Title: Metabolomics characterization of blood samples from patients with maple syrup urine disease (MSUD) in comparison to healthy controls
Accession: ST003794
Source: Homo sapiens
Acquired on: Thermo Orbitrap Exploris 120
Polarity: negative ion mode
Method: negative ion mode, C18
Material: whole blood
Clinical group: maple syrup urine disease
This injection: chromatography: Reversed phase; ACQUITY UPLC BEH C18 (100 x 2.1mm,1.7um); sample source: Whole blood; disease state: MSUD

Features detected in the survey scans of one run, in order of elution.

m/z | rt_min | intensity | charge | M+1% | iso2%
855.5951 | 3.28 | 1.3e5 | - | - | -
889.5720 | 3.28 | 8.2e4 | - | - | -
785.5089 | 3.28 | 7.8e4 | - | - | -
87.3926 | 3.28 | 6.7e4 | - | - | -
277.1809 | 3.28 | 6.2e4 | - | - | -
723.4975 | 3.29 | 3.4e5 | - | - | -
845.5670 | 3.29 | 1.6e5 | - | - | -
161.0217 | 3.29 | 1.2e5 | - | - | -
770.5341 | 3.29 | 6.1e4 | 1 | 70 | -
557.4577 | 3.29 | 5.0e4 | - | - | -
80.3911 | 3.29 | 1.7e5 | - | - | -
758.5344 | 3.29 | 1.2e5 | - | - | -
577.4146 | 3.29 | 7.2e4 | - | - | -
84.6206 | 3.30 | 3.5e5 | - | - | -
878.5919 | 3.30 | 1.2e5 | - | - | -
235.9793 | 3.30 | 5.8e4 | - | - | -
515.3896 | 3.30 | 5.7e4 | - | - | -
852.5391 | 3.30 | 5.3e4 | - | - | -
450.3154 | 3.30 | 4.8e4 | - | - | -
773.5814 | 3.30 | 2.4e5 | 1 | 59 | -
805.5200 | 3.30 | 8.2e4 | - | - | -
925.5973 | 3.30 | 7.1e4 | - | - | -
818.6472 | 3.30 | 6.0e4 | - | - | -
892.6073 | 3.31 | 4.7e5 | 1 | 53 | 21
808.5500 | 3.31 | 1.4e5 | - | - | -
832.6073 | 3.31 | 2.1e5 | - | - | -
828.5357 | 3.31 | 7.2e4 | - | - | -
811.5125 | 3.31 | 6.9e4 | - | - | -
744.5187 | 3.31 | 6.1e4 | - | - | -
834.5863 | 3.31 | 6.1e4 | - | - | -
701.5127 | 3.32 | 2.5e5 | 1 | 55 | -
174.9547 | 3.32 | 4.5e4 | - | - | -
683.1013 | 3.32 | 7.3e4 | - | - | -
699.4781 | 3.32 | 6.1e4 | - | - | -
687.5424 | 3.32 | 1.9e5 | - | - | -
783.5377 | 3.32 | 1.8e5 | - | - | -
833.6111 | 3.32 | 1.2e5 | - | - | -
68.9957 | 3.32 | 5.0e4 | - | - | -
521.3848 | 3.33 | 1.3e5 | 1 | 34 | -
817.6435 | 3.33 | 1.0e5 | - | - | -
738.5402 | 3.33 | 8.0e4 | - | - | -
759.5376 | 3.33 | 7.0e4 | - | - | -
766.5619 | 3.33 | 6.7e4 | - | - | -
795.5374 | 3.33 | 5.6e4 | - | - | -
468.2388 | 3.33 | 5.2e4 | - | - | -
130.0874 | 3.33 | 5.1e4 | - | - | -
93.0207 | 3.33 | 3.1e5 | - | - | -
507.3706 | 3.33 | 8.9e4 | - | - | -
461.3638 | 3.33 | 8.2e4 | - | - | -
832.5710 | 3.33 | 7.1e4 | 1 | 47 | -
749.5713 | 3.34 | 3.6e5 | - | - | -
101.9337 | 3.34 | 3.4e5 | - | - | -
879.5950 | 3.34 | 6.6e4 | - | - | -
507.3812 | 3.34 | 4.8e4 | - | - | -
705.5189 | 3.34 | 1.6e5 | 1 | 43 | -
760.4922 | 3.34 | 1.3e5 | - | - | -
83.0633 | 3.34 | 1.3e5 | - | - | -
859.5585 | 3.34 | 7.0e4 | - | - | -
125.9001 | 3.34 | 4.7e4 | - | - | -
84.6206 | 3.35 | 6.3e5 | - | - | -
84.7321 | 3.35 | 2.5e5 | - | - | -
753.5276 | 3.35 | 1.3e5 | - | - | -
623.4895 | 3.35 | 5.7e4 | - | - | -
919.7093 | 3.35 | 4.7e4 | - | - | -
84.8436 | 3.35 | 4.7e4 | - | - | -
731.5346 | 3.35 | 2.0e5 | 1 | 40 | -
732.5185 | 3.35 | 1.4e5 | 1 | 46 | -
163.0374 | 3.35 | 5.4e4 | - | - | -
688.5465 | 3.36 | 9.1e4 | - | - | -
784.5484 | 3.36 | 8.1e4 | - | - | -
760.5305 | 3.36 | 7.7e4 | - | - | -
83.1748 | 3.36 | 5.3e4 | - | - | -
852.6122 | 3.36 | 3.8e5 | 1 | 50 | -
764.5559 | 3.36 | 5.0e5 | - | - | -
659.5135 | 3.36 | 5.3e4 | - | - | -
754.5294 | 3.36 | 4.9e4 | - | - | -
750.5761 | 3.37 | 7.8e4 | - | - | -
649.5050 | 3.37 | 5.4e4 | - | - | -
757.5223 | 3.37 | 4.7e4 | - | - | -
739.5343 | 3.37 | 4.5e4 | - | - | -
752.5242 | 3.37 | 2.8e5 | - | - | -
577.4839 | 3.37 | 6.5e4 | - | - | -
752.5603 | 3.38 | 2.5e5 | - | - | -
765.5596 | 3.38 | 2.3e5 | - | - | -
123.0187 | 3.38 | 5.7e4 | - | - | -
811.5695 | 3.38 | 5.4e4 | - | - | -
785.5533 | 3.38 | 5.2e4 | - | - | -
702.6042 | 3.38 | 4.9e4 | - | - | -
765.5938 | 3.38 | 4.6e4 | - | - | -
812.5805 | 3.38 | 1.5e5 | - | - | -
730.5033 | 3.38 | 1.2e5 | 1 | 38 | -
838.5954 | 3.38 | 1.1e5 | 1 | 73 | -
707.5020 | 3.38 | 4.5e4 | - | - | -
173.1183 | 3.39 | 6.2e4 | - | - | -
778.5395 | 3.39 | 6.7e4 | - | - | -
854.5548 | 3.39 | 5.9e4 | - | - | -
79.0176 | 3.39 | 5.2e4 | - | - | -
299.2593 | 3.39 | 4.8e4 | - | - | -
882.5220 | 3.40 | 6.5e4 | - | - | -
755.5832 | 3.40 | 6.3e4 | - | - | -
367.3582 | 3.40 | 5.4e4 | - | - | -
166.9937 | 3.40 | 3.9e5 | - | - | -
860.6024 | 3.40 | 1.0e5 | 1 | 55 | -
719.4659 | 3.40 | 8.0e4 | 1 | 57 | -
395.3895 | 3.40 | 5.6e4 | - | - | -
239.0674 | 3.40 | 5.1e4 | - | - | -
255.2242 | 3.41 | 6.0e4 | - | - | -
608.4252 | 3.41 | 5.6e4 | - | - | -
277.1809 | 3.41 | 5.2e4 | - | - | -
845.6063 | 3.41 | 4.9e4 | - | - | -
171.0299 | 3.41 | 4.7e4 | - | - | -
826.5969 | 3.41 | 5.7e5 | 1 | 59 | 17
675.5202 | 3.41 | 2.0e5 | - | - | -
794.5686 | 3.41 | 1.6e5 | 1 | 72 | 24
752.4887 | 3.41 | 5.9e4 | - | - | -
678.4953 | 3.41 | 5.7e4 | - | - | -
881.5182 | 3.41 | 9.4e4 | - | - | -
769.5026 | 3.41 | 7.6e4 | - | - | -
593.4062 | 3.41 | 5.1e4 | - | - | -
790.5393 | 3.42 | 6.2e5 | 1 | 48 | -
814.5512 | 3.42 | 4.9e5 | 1 | 28 | -
701.5322 | 3.42 | 3.5e5 | 1 | 29 | -
607.4219 | 3.42 | 1.8e5 | - | - | -
753.5644 | 3.42 | 1.3e5 | - | - | -
445.3687 | 3.42 | 5.4e4 | - | - | -
803.5204 | 3.42 | 4.9e4 | - | - | -
734.4769 | 3.42 | 5.6e4 | - | - | -
482.2544 | 3.42 | 4.7e4 | - | - | -
777.5644 | 3.43 | 1.3e5 | - | - | -
676.5238 | 3.43 | 8.4e4 | - | - | -
273.9787 | 3.43 | 1.3e5 | - | - | -
877.6629 | 3.43 | 6.6e4 | 1 | 59 | -
90.3948 | 3.43 | 5.8e4 | - | - | -
914.5858 | 3.43 | 4.9e4 | - | - | -
889.5779 | 3.44 | 7.7e4 | - | - | -
726.5449 | 3.45 | 3.2e5 | 1 | 47 | -
776.5608 | 3.45 | 2.2e5 | - | - | -
90.2833 | 3.45 | 1.4e5 | - | - | -
868.6074 | 3.45 | 4.6e5 | 1 | 54 | -
834.5282 | 3.45 | 2.3e5 | - | - | -
337.2362 | 3.45 | 1.1e5 | - | - | -
913.5803 | 3.45 | 8.3e4 | - | - | -
661.5051 | 3.45 | 6.2e4 | 1 | 50 | -
168.0302 | 3.45 | 5.0e4 | - | - | -
213.1496 | 3.45 | 4.9e4 | - | - | -
425.3638 | 3.45 | 9.9e4 | - | - | -
858.5861 | 3.45 | 5.0e4 | - | - | -
283.2562 | 3.45 | 4.9e4 | - | - | -
791.5644 | 3.45 | 4.8e4 | - | - | -
830.6269 | 3.46 | 7.1e4 | - | - | -
751.5484 | 3.46 | 4.0e5 | - | - | -
245.9837 | 3.46 | 5.1e4 | - | - | -
824.5087 | 3.47 | 1.3e5 | 1 | 34 | -
693.4503 | 3.47 | 6.3e4 | 1 | 52 | -
806.5852 | 3.47 | 6.2e4 | - | - | -
720.8974 | 3.47 | 1.3e5 | 2 | 81 | -
781.5688 | 3.47 | 5.9e4 | - | - | -
832.5135 | 3.48 | 5.3e5 | - | - | -
804.5761 | 3.48 | 4.5e5 | - | - | -
116.9345 | 3.48 | 5.4e4 | - | - | -
507.3813 | 3.48 | 5.0e4 | - | - | -
721.9003 | 3.48 | 4.7e4 | - | - | -
806.4980 | 3.48 | 3.1e5 | 1 | 46 | -
259.9994 | 3.48 | 2.0e5 | - | - | -
786.5643 | 3.48 | 1.6e5 | 1 | 47 | -
790.5609 | 3.48 | 1.1e5 | - | - | -
806.6253 | 3.48 | 8.8e4 | - | - | -
800.5812 | 3.49 | 6.0e5 | 1 | 51 | -
287.9944 | 3.49 | 3.9e5 | - | - | -
730.5391 | 3.49 | 9.9e4 | - | - | -
716.5232 | 3.49 | 5.7e4 | - | - | -
736.4761 | 3.49 | 4.9e4 | - | - | -
135.8948 | 3.49 | 4.7e4 | - | - | -
674.4849 | 3.49 | 5.5e5 | - | - | -
833.5163 | 3.50 | 3.2e5 | - | - | -
805.5800 | 3.50 | 2.1e5 | - | - | -
755.4847 | 3.50 | 6.1e4 | - | - | -
456.2391 | 3.50 | 4.5e4 | - | - | -
283.2604 | 3.50 | 1.2e5 | - | - | -
187.0612 | 3.50 | 5.1e4 | - | - | -
675.4873 | 3.50 | 1.2e5 | - | - | -
731.5408 | 3.50 | 4.7e4 | - | - | -
156.9909 | 3.51 | 4.1e5 | - | - | -
835.5318 | 3.51 | 1.1e5 | - | - | -
762.5445 | 3.51 | 1.1e5 | 1 | 54 | -
174.9547 | 3.51 | 4.7e4 | - | - | -
792.5551 | 3.52 | 6.8e5 | 1 | 50 | -
744.4976 | 3.52 | 7.8e4 | 1 | 46 | -
74.8316 | 3.52 | 6.1e4 | - | - | -
872.6939 | 3.52 | 4.5e4 | - | - | -
778.5597 | 3.52 | 1.3e5 | 1 | 52 | -
157.0870 | 3.52 | 6.3e4 | - | - | -
850.6336 | 3.52 | 4.6e4 | - | - | -
255.2416 | 3.52 | 4.6e4 | - | - | -
804.6123 | 3.53 | 3.1e5 | - | - | -
790.5958 | 3.53 | 9.3e4 | 1 | 57 | -
728.5241 | 3.53 | 8.9e4 | 1 | 45 | -
401.1301 | 3.53 | 4.9e4 | - | - | -
137.0357 | 3.53 | 1.3e5 | - | - | -
391.3583 | 3.54 | 1.8e5 | 1 | 34 | -
